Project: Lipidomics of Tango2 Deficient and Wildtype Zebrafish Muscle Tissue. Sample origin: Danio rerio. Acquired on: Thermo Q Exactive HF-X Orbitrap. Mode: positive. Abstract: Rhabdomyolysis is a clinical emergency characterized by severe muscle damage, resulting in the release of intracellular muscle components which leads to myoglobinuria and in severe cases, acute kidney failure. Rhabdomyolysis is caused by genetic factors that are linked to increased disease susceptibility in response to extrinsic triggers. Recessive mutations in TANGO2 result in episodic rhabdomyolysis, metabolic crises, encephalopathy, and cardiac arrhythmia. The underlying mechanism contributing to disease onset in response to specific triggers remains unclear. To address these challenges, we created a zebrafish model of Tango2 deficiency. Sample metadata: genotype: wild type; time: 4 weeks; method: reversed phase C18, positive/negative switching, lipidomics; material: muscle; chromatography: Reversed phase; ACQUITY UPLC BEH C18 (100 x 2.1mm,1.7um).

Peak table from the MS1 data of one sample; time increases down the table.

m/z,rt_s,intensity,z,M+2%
1141.0114,1013,4.2e6,1,51
1076.9595,1014,2.0e7,1,33
908.7768,1014,4.8e6,-,-
1019.8951,1017,7.0e6,-,-
1014.9437,1018,8.6e7,1,33
715.6605,1018,3.8e7,1,-
1050.9442,1018,2.0e7,1,-
705.6749,1018,7.2e6,1,-
993.8824,1019,3.4e7,1,29
1009.8560,1019,1.5e7,1,31
1044.9503,1019,1.1e7,1,25
1116.9916,1021,6.4e6,1,-
952.8987,1023,7.5e6,1,-
967.8676,1025,6.6e7,1,23
983.8361,1025,2.4e7,1,35
1018.9359,1025,2.1e7,1,29
717.6751,1025,1.9e7,1,-
1005.9630,1025,5.8e6,1,-
635.5981,1026,8.3e7,1,11
691.6563,1026,3.8e7,1,10
941.8521,1026,3.6e7,1,23
992.9222,1026,1.2e7,1,-
925.8778,1026,7.4e6,1,-
242.2844,1027,1.4e7,-,-
957.8248,1027,1.3e7,1,26
701.6172,1027,1.0e7,1,-
917.8547,1029,2.1e7,-,-
1219.1532,1029,2.1e7,1,43
1090.9753,1029,1.6e7,1,-
1078.9933,1029,5.9e6,1,-
805.7294,1029,4.6e6,1,-
1195.1258,1031,8.5e6,1,40
1129.0119,1031,5.5e6,1,36
1040.9595,1033,5.9e7,1,29
719.6916,1033,1.1e7,1,-
745.7076,1033,9.4e6,1,-
741.6763,1033,9.0e6,1,-
1045.9107,1033,5.0e6,1,-
729.6774,1033,4.2e6,1,-
1064.9595,1034,1.6e7,1,-
1066.9744,1035,2.4e7,1,28
1002.9440,1037,6.1e7,1,29
1007.8962,1037,7.1e6,-,-
1119.0064,1037,7.0e6,1,38
703.6606,1038,2.2e7,1,-
1028.9597,1038,2.2e7,1,31
997.8572,1039,6.9e6,1,37
1032.9515,1039,5.2e6,1,-
981.8834,1041,1.6e7,1,58
677.6450,1042,4.5e7,1,13
955.8675,1043,1.3e7,-,-
1093.9935,1043,6.7e6,1,-
1054.9758,1043,6.6e6,1,-
705.6738,1043,6.6e6,1,-
971.8410,1043,5.4e6,1,-
1104.9914,1045,4.2e6,1,39
1043.9795,1047,8.9e6,1,-
1016.9599,1053,2.1e7,1,27
901.7271,1054,5.2e6,1,-
1021.9139,1054,4.6e6,1,30
903.7427,1056,7.1e6,1,-
836.5451,1061,6.1e6,1,-
893.6991,1064,4.6e6,1,-
919.7148,1064,4.4e6,1,-
760.5856,1094,3.8e7,1,15
806.5703,1094,3.7e7,1,-
758.5699,1094,2.2e7,1,-
782.5697,1094,1.6e7,1,-
780.5544,1094,1.5e7,1,-
756.5545,1094,1.3e7,1,-
832.5856,1094,1.1e7,1,-
734.5700,1094,1.1e7,1,12
788.6165,1094,9.5e6,1,14
830.5699,1094,7.2e6,1,-
804.5543,1094,5.5e6,1,-
732.5545,1094,5.3e6,1,-
778.5388,1094,4.7e6,1,-
784.5855,1095,1.5e7,1,-
786.6010,1095,1.1e7,1,-
834.6007,1095,8.1e6,1,23
774.6014,1095,6.5e6,1,15
820.5854,1095,5.6e6,1,25
828.5544,1095,5.3e6,1,-
